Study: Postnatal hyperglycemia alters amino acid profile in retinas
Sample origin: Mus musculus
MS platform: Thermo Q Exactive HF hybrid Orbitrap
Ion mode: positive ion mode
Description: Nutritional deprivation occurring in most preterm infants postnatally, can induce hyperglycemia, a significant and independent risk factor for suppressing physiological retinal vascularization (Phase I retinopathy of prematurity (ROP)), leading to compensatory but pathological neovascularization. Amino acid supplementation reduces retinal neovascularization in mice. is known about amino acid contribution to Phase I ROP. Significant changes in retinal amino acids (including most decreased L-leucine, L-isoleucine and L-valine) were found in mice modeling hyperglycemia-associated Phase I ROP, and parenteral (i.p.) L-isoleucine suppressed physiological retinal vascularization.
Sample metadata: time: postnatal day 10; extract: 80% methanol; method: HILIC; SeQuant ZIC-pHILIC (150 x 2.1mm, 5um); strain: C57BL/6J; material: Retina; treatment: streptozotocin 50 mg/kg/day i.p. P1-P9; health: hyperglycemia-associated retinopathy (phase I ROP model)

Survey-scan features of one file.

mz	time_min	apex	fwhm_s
463.1602	7.70	6.0e4	10
279.2483	7.70	5.4e4	30
849.2130	7.70	5.1e4	7
303.2161	7.70	4.0e4	9
162.1140	7.72	3.3e5	14
269.1691	7.72	3.3e5	19
160.0967	7.72	2.2e5	18
373.0613	7.72	2.1e5	19
282.1001	7.72	6.1e4	15
628.3201	7.72	5.3e4	10
226.1919	7.72	5.1e4	38
186.9355	7.72	5.0e4	36
69.8130	7.72	3.1e4	14
575.1248	7.75	2.8e5	27
356.1559	7.75	1.2e5	12
222.7990	7.75	1.2e5	21
180.1454	7.75	1.2e5	16
88.0910	7.75	9.9e4	7
118.1323	7.77	2.3e5	11
139.0888	7.77	1.4e5	15
91.1074	7.77	1.0e5	17
290.9789	7.77	6.9e4	28
92.0946	7.77	6.0e4	14
291.1581	7.77	6.0e4	40
117.9705	7.77	5.5e4	14
370.2000	7.77	5.5e4	12
78.2671	7.77	3.8e4	26
119.0660	7.79	1.5e5	8
118.0719	7.79	1.2e5	9
118.0701	7.79	7.3e4	16
904.7789	7.79	6.9e4	27
118.1753	7.79	6.6e4	13
628.3127	7.79	6.2e4	39
88.3561	7.79	5.7e4	25
75.1004	7.79	4.8e4	11
213.0940	7.79	4.6e4	8
115.4036	7.79	4.6e4	34
100.5296	7.79	4.1e4	30
133.8412	7.79	4.1e4	22
78.2666	7.79	3.9e4	18
69.8118	7.79	3.5e4	36
375.0518	7.79	3.1e4	7
132.1291	7.81	3.5e5	20
313.0514	7.81	2.5e5	17
327.1982	7.81	9.3e4	13
206.0396	7.81	8.9e4	8
343.1892	7.81	6.2e4	15
390.1502	7.81	3.9e4	14
113.0711	7.81	3.7e4	7
502.1576	7.83	2.7e5	17
320.1812	7.83	1.7e5	11
184.0578	7.83	1.3e5	17
70.0658	7.83	1.1e5	18
69.0705	7.83	9.3e4	21
479.1495	7.83	9.2e4	13
113.1077	7.83	8.8e4	7
176.0655	7.83	7.4e4	10
186.9338	7.83	4.7e4	24
74.0872	7.83	4.5e4	12
218.1384	7.83	4.5e4	16
132.1297	7.86	3.1e5	10
132.0750	7.86	2.7e5	15
257.1466	7.86	2.3e5	13
140.0680	7.86	1.5e5	11
292.0667	7.86	1.1e5	24
234.1445	7.86	9.6e4	13
115.1233	7.86	6.2e4	82
153.0707	7.86	5.6e4	7
115.0869	7.86	5.2e4	16
172.0601	7.88	2.7e5	17
117.7321	7.88	1.2e5	15
118.4421	7.88	1.1e5	9
117.7343	7.88	8.7e4	10
118.4399	7.88	8.3e4	16
461.6154	7.88	5.5e4	10
253.1290	7.88	4.2e4	39
189.0401	7.88	3.8e4	10
350.2062	7.88	3.7e4	18
211.0686	7.91	3.5e5	13
118.0399	7.91	3.0e5	17
128.9534	7.91	8.3e4	13
118.0177	7.91	8.3e4	11
400.2440	7.91	4.5e4	26
100.5288	7.91	3.8e4	25
419.1419	7.91	3.4e4	14
201.0866	7.93	4.0e5	18
118.1793	7.93	1.5e5	17
117.9936	7.93	1.4e5	16
88.0609	7.93	1.4e5	20
338.1373	7.93	6.7e4	9
235.9125	7.93	6.0e4	56
157.0768	7.93	5.7e4	37
178.1070	7.93	5.5e4	6
118.1706	7.93	5.4e4	7
234.9820	7.93	5.0e4	16
424.1524	7.93	4.0e4	17
236.1488	7.93	3.9e4	25
89.0731	7.93	3.4e4	15
118.0167	7.95	2.7e5	16
233.9144	7.95	6.8e4	66
130.9665	7.95	6.6e4	6
904.7660	7.95	5.2e4	15
226.1070	7.95	4.6e4	9
234.0143	7.95	4.0e4	7
194.0218	7.98	2.4e5	21
418.1386	7.98	1.6e5	15
280.1386	7.98	7.2e4	19
230.0953	7.98	5.9e4	34
393.1761	7.98	5.4e4	12
114.0553	7.98	5.2e4	25
162.9842	7.98	4.9e4	9
192.0240	7.98	4.5e4	14
218.1534	7.98	3.9e4	28
115.0757	7.98	3.5e4	32
149.0234	7.98	3.5e4	68
175.0711	8.01	1.7e5	18
133.0037	8.01	1.6e5	17
278.6123	8.01	1.5e5	16
207.1029	8.01	1.4e5	6
495.1593	8.01	7.1e4	12
279.1586	8.01	4.8e4	39
876.1169	8.01	4.5e4	18
329.0047	8.01	3.3e4	71
87.0269	8.03	2.1e5	14
129.1023	8.03	2.0e5	19
139.0795	8.03	2.0e5	11
129.0659	8.03	1.6e5	29
133.0593	8.03	1.5e5	9
361.1455	8.03	1.1e5	18
93.0453	8.03	1.1e5	15
227.0635	8.03	1.1e5	13
172.0399	8.03	1.0e5	16
212.1502	8.03	8.4e4	41
158.0764	8.03	7.4e4	14
420.0935	8.03	5.4e4	20
115.0545	8.03	4.8e4	13
348.1695	8.03	4.2e4	22
128.0707	8.03	3.4e4	36
240.1420	8.03	3.1e4	35
121.0398	8.06	2.7e5	14
188.1166	8.06	1.9e5	9
354.1475	8.06	1.0e5	14
140.0472	8.06	8.6e4	13
214.0989	8.06	6.3e4	30
189.0673	8.06	5.0e4	14
74.0607	8.06	4.8e4	70
191.0845	8.06	4.7e4	16
149.5524	8.06	3.4e4	9
203.1387	8.08	3.1e5	17
130.0652	8.08	9.5e4	17
228.0351	8.08	5.6e4	14
376.1295	8.08	3.6e4	13
138.0190	8.08	3.4e4	13
132.0809	8.11	3.5e5	17
156.0375	8.11	2.4e5	7
151.0553	8.11	2.2e5	17
156.1081	8.11	2.1e5	10
139.0804	8.11	1.5e5	7
155.0749	8.11	1.5e5	16
133.0047	8.11	1.3e5	10
133.0601	8.11	1.2e5	5
143.0729	8.11	9.7e4	17
193.0946	8.11	8.8e4	41
161.0919	8.11	8.1e4	18
157.0783	8.11	8.0e4	10
134.0312	8.11	7.5e4	16
172.1160	8.11	5.9e4	88
91.0403	8.11	5.8e4	16
142.0650	8.11	5.7e4	11
475.1324	8.11	5.6e4	21
202.2275	8.11	4.4e4	69
253.0062	8.11	4.3e4	15
160.0755	8.11	4.3e4	17
180.1591	8.11	4.1e4	83
157.0645	8.11	4.0e4	7
169.0582	8.11	3.8e4	15
303.2161	8.11	3.7e4	50
208.0810	8.11	3.6e4	10
206.0943	8.13	3.0e5	15
431.1686	8.13	2.4e5	15
147.0764	8.13	2.1e5	15
416.1845	8.13	1.9e5	18
176.1279	8.13	1.5e5	18
157.0712	8.13	1.4e5	16
107.0658	8.13	1.3e5	16
95.0609	8.13	1.1e5	61
235.0799	8.13	9.3e4	42
140.0444	8.13	9.0e4	16
301.1703	8.13	5.8e4	16
91.0548	8.13	5.4e4	12
460.1485	8.13	5.2e4	21
228.0756	8.13	4.0e4	13
105.0008	8.13	3.4e4	18
679.2226	8.13	3.4e4	13
108.0603	8.13	3.1e4	14
156.0362	8.15	2.8e5	17
188.0231	8.15	1.9e5	18
170.0598	8.15	1.7e5	18
170.9695	8.15	1.2e5	14
218.1132	8.15	1.2e5	15
